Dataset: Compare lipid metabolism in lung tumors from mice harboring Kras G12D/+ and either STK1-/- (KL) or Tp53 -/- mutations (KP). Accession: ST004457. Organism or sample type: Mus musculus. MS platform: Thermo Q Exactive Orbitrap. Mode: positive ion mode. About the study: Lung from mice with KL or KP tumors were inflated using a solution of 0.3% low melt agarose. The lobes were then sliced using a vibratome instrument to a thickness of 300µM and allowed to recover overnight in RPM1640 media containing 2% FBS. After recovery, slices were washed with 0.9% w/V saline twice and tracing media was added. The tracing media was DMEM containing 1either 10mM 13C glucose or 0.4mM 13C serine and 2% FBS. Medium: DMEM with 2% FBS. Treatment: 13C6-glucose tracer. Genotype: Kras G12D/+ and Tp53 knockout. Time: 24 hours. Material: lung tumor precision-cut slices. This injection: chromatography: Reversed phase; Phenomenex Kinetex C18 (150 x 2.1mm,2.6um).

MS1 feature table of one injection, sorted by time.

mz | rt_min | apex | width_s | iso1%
688.587 | 14.01 | 3.7e6 | 6 | 44
838.784 | 14.01 | 2.6e6 | 6 | -
919.698 | 14.01 | 2.1e6 | 7 | -
844.712 | 14.01 | 1.9e6 | 4 | 50
684.650 | 14.01 | 1.8e6 | 5 | 51
814.754 | 14.01 | 1.4e6 | 5 | -
938.818 | 14.01 | 9.8e5 | 23 | -
808.734 | 14.02 | 1.7e6 | 5 | 45
820.772 | 14.02 | 1.1e6 | 6 | 51
671.561 | 14.02 | 8.0e5 | 6 | -
804.721 | 14.02 | 5.4e6 | 6 | 54
832.759 | 14.02 | 5.2e6 | 13 | -
841.700 | 14.02 | 2.2e6 | 3 | 80
840.790 | 14.02 | 1.4e6 | 5 | -
842.793 | 14.02 | 1.1e6 | 11 | -
775.659 | 14.02 | 8.7e5 | 8 | -
629.550 | 14.03 | 5.7e6 | 6 | 43
826.740 | 14.03 | 5.5e6 | 12 | -
650.645 | 14.03 | 5.2e6 | 5 | 45
918.694 | 14.03 | 3.5e6 | 7 | -
834.771 | 14.03 | 3.3e6 | 5 | -
836.777 | 14.03 | 3.0e6 | 6 | -
921.705 | 14.03 | 2.5e6 | 7 | 81
799.703 | 14.03 | 2.4e6 | 6 | -
783.763 | 14.03 | 2.0e6 | 26 | -
803.672 | 14.03 | 1.4e6 | 6 | -
615.580 | 14.03 | 8.9e5 | 7 | -
636.647 | 14.03 | 8.7e5 | 6 | 54
654.659 | 14.03 | 7.9e5 | 5 | -
660.629 | 14.04 | 1.2e6 | 6 | 46
920.701 | 14.04 | 1.1e6 | 5 | -
642.618 | 14.04 | 1.1e6 | 6 | 43
807.714 | 14.05 | 8.0e5 | 5 | -
681.618 | 14.06 | 7.8e6 | 6 | -
773.653 | 14.06 | 5.5e6 | 6 | 61
802.669 | 14.06 | 2.3e6 | 8 | -
923.714 | 14.06 | 1.8e6 | 6 | -
636.558 | 14.06 | 1.5e6 | 4 | 29
614.576 | 14.06 | 1.1e6 | 7 | -
595.560 | 14.06 | 9.9e5 | 4 | -
667.598 | 14.07 | 1.5e6 | 7 | -
610.613 | 14.07 | 1.1e6 | 5 | 39
683.626 | 14.07 | 1.0e6 | 5 | -
838.712 | 14.09 | 2.8e6 | 6 | 44
897.706 | 14.09 | 2.1e6 | 8 | 64
895.697 | 14.09 | 1.6e6 | 9 | 45
833.759 | 14.09 | 7.0e6 | 9 | -
828.745 | 14.09 | 5.1e6 | 13 | -
835.766 | 14.09 | 4.1e6 | 7 | -
682.622 | 14.09 | 3.6e6 | 6 | -
837.775 | 14.09 | 2.6e6 | 12 | -
843.792 | 14.09 | 2.0e6 | 7 | 44
854.657 | 14.09 | 1.6e6 | 9 | -
845.801 | 14.09 | 1.3e6 | 10 | -
826.720 | 14.09 | 1.0e6 | 4 | -
622.577 | 14.09 | 8.0e5 | 4 | 64
784.622 | 14.09 | 8.0e5 | 17 | -
830.718 | 14.10 | 1.2e6 | 5 | -
825.735 | 14.11 | 6.5e6 | 13 | -
839.781 | 14.11 | 1.7e6 | 8 | -
847.805 | 14.11 | 1.2e6 | 7 | -
835.174 | 14.11 | 9.8e5 | 5 | -
827.739 | 14.12 | 8.2e6 | 9 | -
830.752 | 14.12 | 5.4e6 | 13 | -
841.785 | 14.12 | 1.3e6 | 9 | -
846.807 | 14.12 | 9.0e5 | 10 | -
1653.379 | 14.13 | 8.2e5 | 7 | -
853.655 | 14.15 | 2.3e6 | 10 | -
654.639 | 14.15 | 8.7e5 | 7 | 57
839.688 | 14.16 | 6.1e6 | 10 | -
1656.408 | 14.16 | 1.5e6 | 7 | 108
636.628 | 14.16 | 8.3e5 | 6 | -
808.622 | 14.17 | 1.1e6 | 8 | 56
872.637 | 14.17 | 8.9e5 | 16 | -
608.616 | 14.18 | 4.2e6 | 6 | 39
1658.414 | 14.18 | 9.2e5 | 8 | -
1004.789 | 14.18 | 8.8e5 | 5 | 85
626.626 | 14.19 | 4.1e6 | 5 | 32
782.760 | 14.19 | 3.8e6 | 24 | -
644.595 | 14.19 | 3.6e6 | 6 | 51
932.844 | 14.19 | 1.9e6 | 17 | 45
586.592 | 14.19 | 1.6e6 | 5 | 40
618.649 | 14.19 | 1.0e6 | 6 | -
930.839 | 14.19 | 9.7e5 | 32 | -
934.813 | 14.19 | 8.7e5 | 16 | -
863.697 | 14.20 | 2.6e6 | 9 | 56
834.791 | 14.20 | 1.0e6 | 6 | 47
634.653 | 14.20 | 9.4e5 | 4 | 53
616.643 | 14.20 | 8.6e5 | 5 | -
640.673 | 14.21 | 1.5e6 | 4 | 24
620.656 | 14.21 | 1.1e6 | 6 | -
893.868 | 14.21 | 8.6e5 | 31 | -
619.652 | 14.21 | 8.3e5 | 6 | -
893.732 | 14.22 | 2.4e6 | 10 | 62
580.602 | 14.22 | 8.3e5 | 6 | -
818.664 | 14.23 | 4.2e6 | 9 | 57
664.587 | 14.23 | 4.1e6 | 6 | 45
931.842 | 14.23 | 3.0e6 | 19 | -
932.806 | 14.23 | 3.0e6 | 18 | -
906.260 | 14.23 | 2.1e6 | 5 | -
890.723 | 14.23 | 2.0e6 | 13 | 78
908.806 | 14.24 | 8.7e6 | 20 | -
636.656 | 14.24 | 3.0e6 | 6 | -
654.666 | 14.24 | 3.0e6 | 10 | -
677.654 | 14.24 | 2.8e6 | 6 | 40
1270.235 | 14.24 | 1.6e6 | 5 | 81
1325.278 | 14.24 | 1.3e6 | 5 | 78
951.741 | 14.24 | 1.3e6 | 14 | 80
1292.217 | 14.24 | 1.1e6 | 7 | 90
834.637 | 14.24 | 8.6e5 | 8 | -
647.561 | 14.24 | 8.5e5 | 7 | -
876.684 | 14.24 | 8.1e5 | 10 | 62
943.715 | 14.25 | 2.5e6 | 18 | -
821.674 | 14.25 | 2.1e6 | 8 | 44
907.260 | 14.25 | 2.1e6 | 4 | 66
1303.295 | 14.25 | 1.4e6 | 5 | 100
612.607 | 14.26 | 4.3e6 | 6 | -
575.502 | 14.26 | 2.1e6 | 6 | -
660.669 | 14.26 | 1.2e6 | 7 | -
662.676 | 14.26 | 1.1e6 | 7 | -
570.546 | 14.27 | 5.3e6 | 5 | 43
622.578 | 14.27 | 2.9e6 | 6 | 39
669.628 | 14.27 | 1.5e6 | 16 | -
1299.261 | 14.27 | 1.3e6 | 5 | 42
1296.251 | 14.28 | 6.8e6 | 5 | 89
553.519 | 14.28 | 4.0e6 | 5 | 40
686.585 | 14.28 | 2.8e6 | 6 | 42
1553.381 | 14.28 | 1.0e6 | 6 | 94
642.659 | 14.28 | 9.1e5 | 5 | -
707.677 | 14.29 | 2.9e6 | 7 | 61
613.611 | 14.29 | 2.0e6 | 5 | 29
884.838 | 14.29 | 1.3e6 | 19 | -
576.505 | 14.29 | 9.6e5 | 6 | -
663.680 | 14.29 | 9.2e5 | 6 | -
927.741 | 14.29 | 7.3e6 | 18 | -
1318.233 | 14.29 | 6.1e6 | 5 | 96
828.683 | 14.29 | 1.3e6 | 17 | -
909.810 | 14.30 | 7.2e6 | 18 | -
1575.364 | 14.30 | 1.4e6 | 7 | 87
658.662 | 14.30 | 8.7e5 | 8 | -
785.755 | 14.30 | 8.6e5 | 13 | -
779.735 | 14.31 | 1.7e6 | 19 | -
1030.805 | 14.32 | 8.1e5 | 14 | -
814.713 | 14.33 | 8.8e6 | 6 | -
824.746 | 14.33 | 6.8e6 | 5 | 42
802.632 | 14.33 | 5.1e6 | 10 | 48
847.689 | 14.33 | 4.2e6 | 13 | -
828.760 | 14.33 | 2.5e6 | 5 | 41
777.729 | 14.33 | 2.5e6 | 18 | -
773.715 | 14.33 | 2.4e6 | 16 | 75
787.762 | 14.33 | 1.0e6 | 6 | -
783.747 | 14.33 | 9.2e5 | 15 | 66
1316.207 | 14.33 | 9.0e5 | 11 | 56
629.622 | 14.33 | 7.9e5 | 4 | -
671.573 | 14.34 | 4.8e6 | 17 | 60
928.744 | 14.34 | 4.5e6 | 17 | -
652.660 | 14.34 | 4.2e6 | 6 | 58
832.775 | 14.34 | 1.6e6 | 6 | -
793.702 | 14.34 | 1.5e6 | 12 | 64
834.780 | 14.34 | 1.2e6 | 5 | 40
600.555 | 14.34 | 1.1e6 | 6 | -
886.777 | 14.35 | 2.4e6 | 21 | 32
902.759 | 14.35 | 2.2e6 | 15 | 65
910.813 | 14.35 | 2.1e6 | 19 | -
836.695 | 14.35 | 1.2e6 | 6 | -
597.545 | 14.35 | 1.1e6 | 5 | -
596.591 | 14.35 | 9.4e5 | 5 | -
771.708 | 14.36 | 4.5e6 | 18 | 38
1000.833 | 14.36 | 4.2e6 | 23 | 73
852.684 | 14.36 | 2.1e6 | 9 | 64
622.537 | 14.36 | 2.1e6 | 5 | 32
619.527 | 14.36 | 1.9e6 | 5 | 52
940.738 | 14.36 | 1.8e6 | 17 | 68
781.742 | 14.36 | 1.5e6 | 13 | -
780.739 | 14.36 | 1.4e6 | 10 | -
778.732 | 14.36 | 1.4e6 | 20 | -
982.879 | 14.36 | 1.1e6 | 30 | -
790.692 | 14.36 | 1.1e6 | 11 | -
594.585 | 14.36 | 1.0e6 | 6 | -
592.578 | 14.36 | 9.0e5 | 6 | -
1315.204 | 14.36 | 8.1e5 | 11 | -
849.738 | 14.36 | 2.6e6 | 11 | -
830.654 | 14.36 | 1.1e6 | 6 | -
858.740 | 14.36 | 1.0e6 | 5 | 58
985.890 | 14.37 | 8.0e5 | 29 | 68
775.722 | 14.38 | 2.3e6 | 18 | 72
846.686 | 14.38 | 2.2e6 | 15 | -
847.755 | 14.38 | 1.4e6 | 9 | -
885.773 | 14.39 | 6.2e6 | 22 | -
828.648 | 14.39 | 5.2e6 | 7 | 50
851.745 | 14.39 | 2.6e6 | 12 | -
853.751 | 14.39 | 2.3e6 | 12 | 73
943.748 | 14.39 | 1.9e6 | 19 | 84
1022.817 | 14.39 | 1.9e6 | 38 | 78
628.551 | 14.39 | 1.2e6 | 6 | -
575.571 | 14.39 | 1.1e6 | 5 | -
845.662 | 14.39 | 8.4e5 | 10 | 55
753.428 | 14.40 | 4.7e6 | 6 | 42
847.732 | 14.40 | 3.1e6 | 10 | 73
846.729 | 14.40 | 3.1e6 | 10 | -
958.786 | 14.40 | 3.0e6 | 16 | 59
636.639 | 14.40 | 2.3e6 | 7 | 28
921.855 | 14.40 | 1.9e6 | 17 | -
888.801 | 14.40 | 1.6e6 | 21 | -
1225.138 | 14.40 | 8.9e5 | 6 | 71
652.642 | 14.41 | 6.9e6 | 7 | 35
577.517 | 14.41 | 6.8e6 | 7 | 34
654.649 | 14.41 | 2.8e6 | 7 | 41
848.693 | 14.41 | 2.6e6 | 15 | -
878.701 | 14.41 | 1.0e6 | 9 | 60
849.676 | 14.41 | 9.2e5 | 10 | -
634.631 | 14.42 | 4.8e6 | 14 | 42
868.731 | 14.42 | 1.9e6 | 13 | -
848.759 | 14.42 | 8.5e5 | 9 | -
876.647 | 14.43 | 4.6e6 | 7 | 56
850.743 | 14.43 | 2.0e6 | 10 | -
977.757 | 14.43 | 1.4e6 | 24 | 75
956.806 | 14.43 | 8.8e5 | 21 | -
919.848 | 14.43 | 8.4e6 | 19 | 63
849.696 | 14.43 | 1.5e6 | 14 | 51
848.673 | 14.43 | 1.5e6 | 9 | -
832.734 | 14.44 | 3.5e6 | 6 | 48
596.561 | 14.44 | 3.3e6 | 6 | 49
826.713 | 14.44 | 2.5e6 | 7 | -
889.805 | 14.46 | 1.1e6 | 20 | 45
983.883 | 14.46 | 9.6e5 | 21 | -
770.681 | 14.48 | 5.7e6 | 19 | 62
918.695 | 14.50 | 5.9e6 | 10 | 61
670.577 | 14.50 | 4.9e6 | 5 | -
827.749 | 14.50 | 3.3e6 | 8 | 49
921.704 | 14.50 | 1.5e6 | 8 | -
653.550 | 14.50 | 1.3e6 | 8 | 49
834.772 | 14.50 | 1.1e6 | 8 | -
831.762 | 14.50 | 3.5e6 | 8 | 47
638.676 | 14.50 | 2.1e6 | 6 | 51
636.669 | 14.50 | 2.1e6 | 6 | 41
835.776 | 14.50 | 1.8e6 | 8 | 48
839.789 | 14.50 | 1.3e6 | 12 | -
606.618 | 14.50 | 1.2e6 | 13 | -
632.654 | 14.50 | 1.1e6 | 6 | -
648.709 | 14.50 | 9.9e5 | 6 | 64
631.651 | 14.50 | 8.0e5 | 5 | -
646.703 | 14.50 | 7.9e5 | 6 | 61
839.698 | 14.51 | 8.0e6 | 8 | -
628.642 | 14.51 | 5.2e6 | 6 | 43
643.597 | 14.51 | 4.9e6 | 7 | 43
696.626 | 14.51 | 2.6e6 | 6 | 58
646.611 | 14.51 | 1.8e6 | 6 | 47
634.662 | 14.51 | 1.6e6 | 5 | 52
642.689 | 14.51 | 1.5e6 | 6 | 37
652.723 | 14.51 | 1.1e6 | 5 | -
996.801 | 14.52 | 6.8e6 | 18 | 73
650.716 | 14.52 | 1.1e6 | 5 | -
772.688 | 14.52 | 1.1e6 | 13 | -
693.613 | 14.52 | 8.5e5 | 7 | 46
654.729 | 14.52 | 7.9e5 | 6 | 54
608.560 | 14.53 | 4.3e6 | 7 | 43
897.731 | 14.53 | 1.3e6 | 15 | -
645.543 | 14.53 | 1.3e6 | 7 | -
690.603 | 14.54 | 2.8e6 | 7 | 42
874.630 | 14.54 | 1.5e6 | 7 | 54
603.534 | 14.56 | 1.9e6 | 25 | -
958.822 | 14.56 | 1.4e6 | 20 | 76
847.293 | 14.56 | 1.2e6 | 5 | 67
846.292 | 14.57 | 1.1e6 | 7 | -
632.635 | 14.57 | 5.3e6 | 9 | 58
956.846 | 14.57 | 1.5e6 | 27 | -
971.766 | 14.57 | 7.9e5 | 20 | -
598.577 | 14.58 | 7.7e6 | 7 | 39
563.540 | 14.58 | 7.3e6 | 7 | 38
581.550 | 14.58 | 6.6e6 | 7 | 43
944.710 | 14.58 | 1.7e6 | 8 | 61
851.697 | 14.60 | 2.0e6 | 8 | 43
604.537 | 14.60 | 9.9e5 | 10 | -
648.593 | 14.61 | 3.6e6 | 6 | 43
947.722 | 14.61 | 8.0e5 | 8 | -
654.658 | 14.62 | 6.0e6 | 6 | 40
828.647 | 14.62 | 5.4e6 | 8 | 55
955.843 | 14.62 | 2.9e6 | 22 | -
662.685 | 14.62 | 1.9e6 | 5 | 45
658.671 | 14.62 | 1.7e6 | 5 | 59
666.698 | 14.62 | 8.1e5 | 7 | -
897.705 | 14.63 | 6.4e6 | 8 | -
672.626 | 14.63 | 4.5e6 | 6 | 49
899.715 | 14.63 | 2.9e6 | 7 | 44
629.550 | 14.63 | 2.9e6 | 7 | -
957.857 | 14.63 | 1.4e6 | 31 | -
960.894 | 14.63 | 1.4e6 | 38 | -
953.758 | 14.63 | 1.2e6 | 38 | -
855.729 | 14.63 | 1.0e6 | 14 | -
916.677 | 14.63 | 8.5e5 | 8 | 50
731.592 | 14.63 | 9.5e5 | 6 | 56
646.577 | 14.64 | 7.1e6 | 6 | 46
694.670 | 14.64 | 2.4e6 | 6 | 65
982.822 | 14.64 | 9.6e5 | 10 | 68
672.592 | 14.65 | 6.0e6 | 6 | 48
993.764 | 14.65 | 4.8e6 | 10 | 62
898.711 | 14.65 | 3.4e6 | 5 | -
655.566 | 14.65 | 2.0e6 | 14 | 43
658.611 | 14.65 | 1.9e6 | 6 | 47
630.554 | 14.65 | 1.4e6 | 7 | -
640.642 | 14.65 | 1.2e6 | 6 | 45
940.806 | 14.65 | 1.1e6 | 17 | -
677.548 | 14.65 | 9.2e5 | 5 | -
622.632 | 14.65 | 9.2e5 | 5 | -
846.736 | 14.66 | 3.7e6 | 15 | -
991.758 | 14.66 | 2.3e6 | 11 | 45
919.716 | 14.66 | 2.2e6 | 15 | -
1498.410 | 14.66 | 1.4e6 | 12 | 120
1502.408 | 14.66 | 1.3e6 | 14 | -
953.836 | 14.68 | 4.0e6 | 34 | -
861.731 | 14.68 | 1.9e6 | 17 | -
928.797 | 14.68 | 8.1e5 | 14 | -
929.830 | 14.69 | 2.2e6 | 52 | -
847.740 | 14.69 | 1.4e6 | 15 | -
721.669 | 14.69 | 1.4e6 | 12 | -
832.679 | 14.69 | 9.4e5 | 10 | 52
906.790 | 14.70 | 6.1e6 | 23 | 66
919.748 | 14.70 | 3.7e6 | 30 | 88
990.754 | 14.70 | 3.0e6 | 11 | -
883.763 | 14.70 | 1.5e6 | 22 | -
995.771 | 14.70 | 1.3e6 | 12 | -
706.538 | 14.70 | 1.3e6 | 37 | -
871.699 | 14.70 | 7.0e6 | 10 | 46
976.833 | 14.70 | 6.7e6 | 32 | -
916.739 | 14.70 | 4.6e6 | 32 | 60
920.711 | 14.70 | 4.5e6 | 9 | 53
1500.410 | 14.70 | 2.0e6 | 15 | 97
876.718 | 14.70 | 1.8e6 | 5 | -
666.603 | 14.70 | 1.2e6 | 14 | -
1503.408 | 14.70 | 8.0e5 | 18 | 67
736.576 | 14.70 | 7.9e5 | 25 | -
859.785 | 14.71 | 1.4e6 | 13 | -
669.613 | 14.71 | 9.6e5 | 11 | -
865.726 | 14.71 | 9.1e5 | 16 | -
644.634 | 14.72 | 5.1e6 | 7 | 45
720.665 | 14.72 | 2.5e6 | 16 | -
923.721 | 14.72 | 2.5e6 | 10 | 62
601.519 | 14.72 | 1.4e6 | 34 | -
786.637 | 14.72 | 8.0e5 | 8 | -
875.712 | 14.73 | 3.1e6 | 12 | -
863.781 | 14.73 | 9.8e5 | 15 | -
662.644 | 14.74 | 6.0e6 | 7 | 45
1415.979 | 14.75 | 2.0e6 | 9 | -
921.755 | 14.75 | 9.9e5 | 26 | -
1682.527 | 14.76 | 1.2e6 | 15 | 69
848.770 | 14.77 | 1.1e6 | 10 | -
1686.479 | 14.77 | 9.4e5 | 7 | 93
1632.431 | 14.77 | 8.0e5 | 17 | 137
858.782 | 14.77 | 6.2e6 | 19 | -
977.836 | 14.77 | 5.0e6 | 30 | 38
934.786 | 14.77 | 4.7e6 | 20 | -
882.760 | 14.77 | 3.8e6 | 28 | -
899.722 | 14.77 | 3.5e6 | 8 | 53
931.772 | 14.77 | 2.3e6 | 28 | -
1397.949 | 14.77 | 2.3e6 | 7 | 76
954.846 | 14.77 | 2.2e6 | 32 | -
1414.976 | 14.77 | 2.1e6 | 8 | -
862.734 | 14.77 | 1.3e6 | 15 | -
956.774 | 14.77 | 1.2e6 | 13 | -
936.793 | 14.77 | 1.1e6 | 14 | -
864.777 | 14.77 | 1.1e6 | 16 | -
1416.983 | 14.77 | 9.3e5 | 8 | -
835.756 | 14.77 | 8.7e5 | 10 | -
1628.479 | 14.78 | 1.8e6 | 14 | -
962.892 | 14.78 | 1.6e6 | 34 | -
1419.931 | 14.78 | 8.8e5 | 9 | 108
852.744 | 14.79 | 3.1e6 | 17 | 75
843.684 | 14.79 | 2.7e6 | 18 | -
733.557 | 14.80 | 1.3e6 | 47 | -
632.569 | 14.80 | 1.2e6 | 7 | -
906.811 | 14.80 | 8.1e5 | 25 | -
932.775 | 14.81 | 1.5e6 | 26 | -
1629.483 | 14.81 | 1.1e6 | 12 | -
549.488 | 14.82 | 5.7e6 | 19 | 41
648.593 | 14.82 | 3.4e6 | 7 | 49
523.472 | 14.82 | 2.0e6 | 17 | 40
935.789 | 14.83 | 3.0e6 | 21 | -
631.566 | 14.83 | 2.6e6 | 7 | -
945.754 | 14.83 | 2.0e6 | 11 | -
959.883 | 14.83 | 1.8e6 | 27 | -
1627.476 | 14.83 | 1.6e6 | 9 | -
625.596 | 14.83 | 9.6e5 | 7 | -
928.773 | 14.84 | 2.4e6 | 15 | 68
825.738 | 14.84 | 1.7e6 | 9 | -
680.673 | 14.84 | 9.3e5 | 6 | -
834.735 | 14.84 | 8.2e5 | 16 | -
624.592 | 14.85 | 2.1e6 | 10 | -
940.738 | 14.86 | 7.0e6 | 12 | 67
943.748 | 14.86 | 6.6e6 | 11 | 72
826.741 | 14.86 | 1.4e6 | 10 | -
607.566 | 14.86 | 1.3e6 | 15 | -
824.673 | 14.86 | 9.2e5 | 11 | -
1706.448 | 14.86 | 9.1e5 | 12 | -
863.714 | 14.87 | 2.6e6 | 6 | 25
828.684 | 14.87 | 1.8e6 | 9 | 52
878.764 | 14.87 | 1.6e6 | 13 | -
661.668 | 14.87 | 1.1e6 | 4 | -
1681.523 | 14.87 | 1.0e6 | 18 | -
589.555 | 14.87 | 9.0e5 | 9 | -
